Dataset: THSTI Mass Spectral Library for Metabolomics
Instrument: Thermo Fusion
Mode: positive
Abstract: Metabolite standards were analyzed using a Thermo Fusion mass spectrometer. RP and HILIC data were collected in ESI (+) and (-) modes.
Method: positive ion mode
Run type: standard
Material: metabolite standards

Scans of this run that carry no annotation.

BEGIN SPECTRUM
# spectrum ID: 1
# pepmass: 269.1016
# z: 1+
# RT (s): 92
(120.044,100)
(121.047,53)
(122.051,15)
(122.048,10)
(92.049,6)
(137.045,5)
(125.044,4)
(193.031,3)
(106.861,3)
(89.927,3)
END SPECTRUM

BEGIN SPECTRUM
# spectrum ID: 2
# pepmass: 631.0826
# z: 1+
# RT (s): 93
(364.990,100)
(227.942,9)
(364.964,4)
(346.980,3)
(327.035,3)
END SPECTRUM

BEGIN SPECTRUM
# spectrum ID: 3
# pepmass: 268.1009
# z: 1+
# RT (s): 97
(121.048,100)
(120.044,81)
(136.062,22)
(92.049,5)
(236.772,4)
(221.250,4)
(82.086,3)
END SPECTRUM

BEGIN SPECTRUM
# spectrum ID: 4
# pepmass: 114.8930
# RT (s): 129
(79.054,100)
(96.080,64)
(72.081,58)
(69.070,41)
(91.057,32)
(80.057,28)
(97.065,27)
END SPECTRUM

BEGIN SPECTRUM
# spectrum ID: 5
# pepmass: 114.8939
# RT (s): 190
(79.054,100)
(72.081,85)
(96.081,79)
(69.070,44)
(86.114,28)
END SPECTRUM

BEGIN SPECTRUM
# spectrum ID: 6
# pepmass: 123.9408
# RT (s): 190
(83.060,100)
(82.052,63)
(102.102,50)
(107.060,47)
(116.979,45)
(96.044,43)
END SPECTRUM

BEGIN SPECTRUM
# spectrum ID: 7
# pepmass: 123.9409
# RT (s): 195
(83.060,100)
(82.052,47)
(108.968,38)
END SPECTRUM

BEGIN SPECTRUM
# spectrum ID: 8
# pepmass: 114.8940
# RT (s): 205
(79.054,100)
(72.081,78)
(96.080,71)
(69.070,47)
(114.893,29)
END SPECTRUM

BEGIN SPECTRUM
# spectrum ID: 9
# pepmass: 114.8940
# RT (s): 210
(79.054,100)
(96.080,87)
(72.081,81)
(69.070,51)
(91.057,29)
(66.062,28)
(79.056,26)
(66.051,25)
(114.893,24)
END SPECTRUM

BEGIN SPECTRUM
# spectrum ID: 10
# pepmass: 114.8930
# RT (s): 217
(79.054,100)
(96.081,79)
(72.081,58)
(69.070,43)
(114.892,23)
END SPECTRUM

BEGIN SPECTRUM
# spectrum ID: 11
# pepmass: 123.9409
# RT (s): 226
(83.060,100)
(67.024,27)
END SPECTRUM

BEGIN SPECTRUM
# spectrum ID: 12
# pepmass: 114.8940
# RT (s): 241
(72.081,100)
(79.054,86)
(96.081,86)
(69.070,38)
(87.956,30)
(91.057,28)
(97.064,28)
END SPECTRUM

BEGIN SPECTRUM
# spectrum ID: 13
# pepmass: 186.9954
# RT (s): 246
(104.992,100)
(112.896,8)
(177.970,7)
(138.906,6)
(58.045,5)
(75.879,5)
END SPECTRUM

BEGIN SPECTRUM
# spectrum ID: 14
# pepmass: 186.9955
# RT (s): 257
(104.992,100)
(112.895,11)
(130.158,7)
(145.862,6)
END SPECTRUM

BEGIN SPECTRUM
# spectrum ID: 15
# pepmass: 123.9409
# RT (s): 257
(83.060,100)
(96.044,37)
(70.004,30)
(80.049,27)
(114.145,26)
END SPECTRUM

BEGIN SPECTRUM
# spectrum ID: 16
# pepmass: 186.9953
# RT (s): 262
(104.992,100)
(130.159,7)
(112.896,6)
(144.842,6)
(63.078,5)
(53.922,5)
END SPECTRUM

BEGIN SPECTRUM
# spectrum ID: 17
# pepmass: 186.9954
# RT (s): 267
(104.992,100)
(56.923,5)
(78.989,5)
(86.108,4)
(95.999,4)
END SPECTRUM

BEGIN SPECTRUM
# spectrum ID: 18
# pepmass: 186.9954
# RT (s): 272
(104.992,100)
(130.159,5)
(83.085,5)
(80.023,5)
(98.127,5)
(78.997,4)
END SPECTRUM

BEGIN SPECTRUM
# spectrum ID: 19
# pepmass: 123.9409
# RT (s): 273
(83.060,100)
(96.044,54)
END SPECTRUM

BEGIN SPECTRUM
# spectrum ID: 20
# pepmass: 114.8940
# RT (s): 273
(79.054,100)
(96.080,74)
(72.081,49)
(69.070,34)
(91.057,32)
(95.049,32)
(114.893,23)
END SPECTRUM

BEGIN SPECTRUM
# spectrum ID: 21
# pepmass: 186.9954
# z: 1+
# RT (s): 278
(104.992,100)
(88.021,10)
(103.115,6)
(124.980,6)
(118.154,5)
END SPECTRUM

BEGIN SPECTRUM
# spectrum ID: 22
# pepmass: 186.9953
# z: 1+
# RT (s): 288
(104.992,100)
(112.895,5)
(54.024,3)
END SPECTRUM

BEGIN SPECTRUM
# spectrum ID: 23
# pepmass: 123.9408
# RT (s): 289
(83.060,100)
(80.049,43)
(82.945,43)
(52.058,27)
END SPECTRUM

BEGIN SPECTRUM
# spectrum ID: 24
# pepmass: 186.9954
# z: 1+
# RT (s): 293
(104.992,100)
(130.159,4)
(164.927,3)
END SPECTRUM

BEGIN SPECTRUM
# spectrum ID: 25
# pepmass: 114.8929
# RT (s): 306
(79.054,100)
(96.081,62)
(72.081,61)
(69.070,37)
(97.065,34)
END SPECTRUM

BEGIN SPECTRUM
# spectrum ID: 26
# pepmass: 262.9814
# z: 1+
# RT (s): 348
(104.992,100)
(98.919,11)
(180.978,9)
(198.989,8)
(144.927,7)
(128.953,6)
(232.953,5)
(91.997,4)
END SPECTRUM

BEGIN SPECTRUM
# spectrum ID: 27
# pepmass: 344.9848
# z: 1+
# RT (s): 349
(104.992,100)
(262.981,60)
(144.927,12)
(128.953,5)
(180.978,4)
(98.919,4)
(174.157,3)
END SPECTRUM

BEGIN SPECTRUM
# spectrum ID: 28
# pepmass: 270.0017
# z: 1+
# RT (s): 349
(104.992,100)
(105.996,41)
(187.998,7)
(75.046,6)
(108.139,6)
(128.953,6)
(257.151,5)
(147.174,5)
END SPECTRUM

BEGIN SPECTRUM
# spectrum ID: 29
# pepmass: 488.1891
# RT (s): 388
(341.135,100)
(222.098,42)
(144.927,14)
(299.125,13)
(148.812,10)
(112.895,9)
(160.901,8)
(148.822,6)
(162.899,6)
(127.127,5)
(166.072,5)
(207.960,5)
(408.476,5)
(368.779,5)
(355.686,5)
(386.028,5)
(172.853,5)
(176.875,5)
(85.979,4)
(59.890,4)
(75.933,4)
END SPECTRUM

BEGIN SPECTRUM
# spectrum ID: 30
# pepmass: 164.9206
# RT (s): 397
(119.019,100)
(142.035,51)
(101.008,42)
(137.029,17)
(124.024,8)
(164.920,7)
(160.045,7)
(82.998,7)
(86.051,5)
(132.928,5)
(162.163,5)
(130.842,4)
END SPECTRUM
